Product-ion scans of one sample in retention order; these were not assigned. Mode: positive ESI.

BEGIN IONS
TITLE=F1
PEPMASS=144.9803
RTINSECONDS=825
121.9642 100
123.9622 10
131.9606 27
144.9803 33
END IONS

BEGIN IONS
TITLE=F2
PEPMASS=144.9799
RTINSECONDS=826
121.9643 100
123.9622 5
131.9595 34
133.9580 4
144.9796 41
END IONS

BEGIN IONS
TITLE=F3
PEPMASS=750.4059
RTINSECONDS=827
333.0736 8
471.1478 14
637.2946 9
693.3438 27
694.3503 14
695.3466 8
709.3755 100
710.3793 41
711.3774 45
712.3757 20
END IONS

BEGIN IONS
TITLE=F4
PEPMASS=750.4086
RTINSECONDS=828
191.1393 7
219.0929 7
334.0670 4
693.3510 11
695.3474 11
709.3817 100
710.3798 33
711.3792 35
712.3848 13
713.3821 5
END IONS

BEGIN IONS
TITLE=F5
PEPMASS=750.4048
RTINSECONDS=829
193.0806 8
333.0717 13
505.1857 7
693.3454 13
695.3396 9
695.3882 10
709.3835 100
710.3858 42
711.3776 52
712.3846 35
END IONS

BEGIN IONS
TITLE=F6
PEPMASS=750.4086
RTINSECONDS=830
191.1457 9
203.0589 10
331.1441 9
333.0731 11
693.3546 19
694.3589 11
695.3755 10
709.3822 100
710.3787 56
711.3751 39
END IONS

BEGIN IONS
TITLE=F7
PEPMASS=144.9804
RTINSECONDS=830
121.9641 100
123.9626 6
131.9600 19
144.9804 34
END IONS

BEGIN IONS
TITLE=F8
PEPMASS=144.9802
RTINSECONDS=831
121.9637 100
123.9626 3
131.9599 13
133.9563 6
144.9810 36
END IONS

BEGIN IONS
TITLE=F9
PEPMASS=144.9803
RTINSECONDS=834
104.0416 2
121.9646 100
123.9611 6
131.9601 22
144.9801 32
END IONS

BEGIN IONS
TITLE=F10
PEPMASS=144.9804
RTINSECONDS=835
121.9647 100
122.9696 6
123.9643 7
131.9589 25
133.9548 3
144.9806 42
END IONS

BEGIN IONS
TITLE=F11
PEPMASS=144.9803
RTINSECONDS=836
104.0463 2
121.9643 100
122.9651 3
123.9618 4
131.9594 20
144.9800 49
END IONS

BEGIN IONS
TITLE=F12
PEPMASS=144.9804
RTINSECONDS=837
121.9652 100
122.9650 4
123.9641 4
131.9602 17
133.9572 4
144.9805 27
END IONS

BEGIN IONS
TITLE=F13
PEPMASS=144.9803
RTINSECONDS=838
121.9640 100
123.9627 8
131.9590 25
133.9577 4
144.9803 42
END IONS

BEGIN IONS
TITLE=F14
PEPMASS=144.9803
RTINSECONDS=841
103.9534 2
121.9642 100
123.9620 6
131.9594 21
133.9604 3
144.9806 28
END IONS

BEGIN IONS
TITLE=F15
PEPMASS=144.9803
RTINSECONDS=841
121.9642 100
123.9639 9
131.9598 19
144.9808 27
END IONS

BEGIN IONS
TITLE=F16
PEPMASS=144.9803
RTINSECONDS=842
121.9640 100
123.9633 8
131.9594 20
144.9805 41
END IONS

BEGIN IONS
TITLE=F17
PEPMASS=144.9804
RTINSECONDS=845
121.9645 100
122.9693 4
123.9625 9
131.9600 22
144.9804 34
END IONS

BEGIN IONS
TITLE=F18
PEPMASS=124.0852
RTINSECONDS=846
83.0615 1
84.0432 1
84.0625 2
98.0601 1
115.9595 1
124.0852 100
END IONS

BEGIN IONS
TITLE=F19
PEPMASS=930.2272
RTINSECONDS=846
285.0037 24
299.0555 24
355.0634 22
356.0645 22
360.0301 24
371.0991 40
372.0960 29
373.0855 28
445.1213 27
930.2249 100
END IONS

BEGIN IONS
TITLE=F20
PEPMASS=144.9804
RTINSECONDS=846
121.9647 100
123.9627 6
131.9589 16
144.9805 37
END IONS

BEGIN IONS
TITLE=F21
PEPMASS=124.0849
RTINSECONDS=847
83.0603 1
124.0856 100
END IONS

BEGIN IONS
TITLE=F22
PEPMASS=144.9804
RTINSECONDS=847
121.9641 100
123.9630 5
131.9592 18
144.9802 34
END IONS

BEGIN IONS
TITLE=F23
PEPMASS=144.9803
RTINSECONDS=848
121.9642 100
123.9617 7
131.9601 13
144.9799 29
END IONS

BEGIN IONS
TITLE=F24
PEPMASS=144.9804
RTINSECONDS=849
121.9641 100
123.9605 7
131.9586 21
144.9803 33
END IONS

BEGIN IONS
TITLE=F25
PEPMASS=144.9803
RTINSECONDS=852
103.9547 2
121.9641 100
123.9629 5
131.9602 23
133.9593 2
144.9801 33
END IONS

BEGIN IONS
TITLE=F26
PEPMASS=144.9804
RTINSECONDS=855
121.9644 100
123.9624 11
131.9604 21
144.9803 37
END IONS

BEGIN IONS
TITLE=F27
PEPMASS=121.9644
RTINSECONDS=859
121.8504 1
121.9641 100
122.0642 5
122.0925 3
END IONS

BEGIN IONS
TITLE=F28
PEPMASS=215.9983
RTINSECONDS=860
87.9770 29
115.9622 12
140.9522 8
149.0532 8
152.9454 8
169.9918 8
173.9877 100
175.9696 8
193.9945 8
202.1370 10
END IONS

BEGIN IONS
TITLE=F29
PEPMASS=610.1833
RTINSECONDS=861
239.0959 64
240.0929 25
266.9978 19
281.0528 18
285.0101 36
299.0669 33
355.0693 100
356.0672 52
357.0703 24
610.1827 80
END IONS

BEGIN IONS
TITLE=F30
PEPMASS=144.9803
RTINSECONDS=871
121.9644 100
123.9625 7
131.9601 21
144.9798 38
END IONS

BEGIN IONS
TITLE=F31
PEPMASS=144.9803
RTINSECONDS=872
121.9643 100
123.9626 6
131.9600 18
144.9802 35
END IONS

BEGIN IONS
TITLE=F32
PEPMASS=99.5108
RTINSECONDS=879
78.9954 11
88.0025 100
88.9996 51
89.9971 8
90.9450 6
92.9988 10
97.0086 92
97.1038 14
98.0053 24
END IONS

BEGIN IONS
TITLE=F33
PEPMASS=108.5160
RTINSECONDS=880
85.0511 14
87.0034 12
88.0012 13
89.0042 10
90.0006 16
96.0078 11
97.0111 16
98.0118 100
98.9384 9
100.9913 17
END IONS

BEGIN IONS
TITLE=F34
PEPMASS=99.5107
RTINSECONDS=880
74.9368 4
78.9959 11
79.9946 2
88.0034 48
89.0003 20
97.0082 100
98.0053 22
END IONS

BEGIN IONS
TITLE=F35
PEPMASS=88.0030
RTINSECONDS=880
86.5039 100
88.0023 14
88.1403 5
END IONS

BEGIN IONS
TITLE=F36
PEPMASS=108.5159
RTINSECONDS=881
77.9957 11
82.9321 9
87.0036 11
89.0065 9
96.0072 22
98.0127 100
100.0107 17
102.9372 10
106.0050 11
107.0159 19
END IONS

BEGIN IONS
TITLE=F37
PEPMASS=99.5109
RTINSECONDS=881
74.9398 2
78.9990 10
79.9942 3
87.0079 3
88.0028 50
89.0011 20
91.9861 2
94.9431 2
97.0073 100
98.0050 20
END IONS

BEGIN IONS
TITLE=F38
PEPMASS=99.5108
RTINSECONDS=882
78.9951 5
87.0026 37
88.0030 54
88.9996 12
92.9466 3
93.0016 10
96.0078 39
97.0072 100
97.9831 3
98.0041 26
END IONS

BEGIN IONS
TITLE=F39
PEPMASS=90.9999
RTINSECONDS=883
78.9966 25
79.0147 5
79.9951 11
80.9333 4
82.9939 4
87.0033 13
88.0030 100
88.0735 4
89.0022 16
END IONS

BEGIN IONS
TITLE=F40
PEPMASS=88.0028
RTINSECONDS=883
75.9343 39
76.9976 35
77.9973 100
86.0050 92
88.0027 20
END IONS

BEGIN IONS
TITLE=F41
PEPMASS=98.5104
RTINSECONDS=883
77.9588 2
77.9973 18
82.9935 2
87.0027 100
88.0016 17
88.0223 9
88.9442 3
96.0079 44
97.0078 49
END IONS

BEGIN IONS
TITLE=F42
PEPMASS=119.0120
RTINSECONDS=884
74.9542 41
76.9323 49
94.9461 54
96.0081 92
102.0107 48
104.9349 48
107.0163 87
111.9618 49
113.9637 100
117.0132 51
END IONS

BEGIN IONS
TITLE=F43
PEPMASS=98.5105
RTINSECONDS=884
77.9943 6
78.9978 3
79.0159 5
87.0024 100
88.0021 16
90.9525 4
95.0108 9
96.0078 68
96.0298 3
97.0082 22
END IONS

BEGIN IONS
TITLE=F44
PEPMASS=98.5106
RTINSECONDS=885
77.9982 9
78.9950 2
86.0059 2
87.0027 100
88.0029 3
88.0225 3
90.9470 9
95.0008 3
96.0076 49
97.0083 20
END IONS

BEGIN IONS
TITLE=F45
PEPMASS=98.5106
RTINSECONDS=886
77.9965 17
78.9970 3
80.9931 3
86.0050 7
87.0027 100
88.0035 16
88.0244 8
90.0060 3
96.0071 61
97.0086 18
END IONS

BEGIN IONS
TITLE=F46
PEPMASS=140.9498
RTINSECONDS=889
90.9425 8
98.9730 12
100.9342 9
108.9593 7
113.9612 18
116.9748 11
129.0336 8
131.9489 10
134.9931 8
140.9505 100
END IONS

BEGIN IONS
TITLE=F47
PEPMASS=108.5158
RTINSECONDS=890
76.9990 10
77.9986 25
86.0045 17
87.0022 93
95.0111 16
96.0080 100
97.0264 27
97.9903 11
98.0133 17
106.0311 24
END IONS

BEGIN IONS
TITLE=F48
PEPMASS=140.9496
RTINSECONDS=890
90.9435 31
97.9542 10
98.9720 16
111.9498 14
116.9830 20
118.9395 11
126.9642 11
131.9768 22
134.9780 11
140.9514 100
END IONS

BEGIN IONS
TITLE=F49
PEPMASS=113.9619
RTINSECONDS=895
74.9380 1
80.9943 1
89.9607 3
90.9463 45
90.9996 1
100.9413 12
108.9558 9
113.9615 100
END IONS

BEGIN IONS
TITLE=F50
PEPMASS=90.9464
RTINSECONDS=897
77.9981 27
79.9951 5
81.9355 2
86.0010 7
86.9400 3
87.0024 100
88.0063 11
88.0975 2
89.0006 4
90.9452 18
END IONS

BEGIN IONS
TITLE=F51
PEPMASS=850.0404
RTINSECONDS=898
276.9778 21
335.8464 17
543.9558 17
651.6329 18
675.9800 33
748.8773 25
807.9491 21
807.9995 73
809.0256 34
850.0446 100
END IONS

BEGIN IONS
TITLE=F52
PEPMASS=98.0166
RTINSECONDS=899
78.0004 30
81.9614 6
86.0070 40
87.0024 100
90.9478 12
96.0077 49
END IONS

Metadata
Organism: Citrus sinensis
Instrument: maXis 4G
Preparation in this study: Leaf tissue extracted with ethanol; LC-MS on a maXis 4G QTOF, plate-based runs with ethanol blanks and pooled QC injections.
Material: leaf
Strain: Valencia orange
Extract: ethanol
Dataset: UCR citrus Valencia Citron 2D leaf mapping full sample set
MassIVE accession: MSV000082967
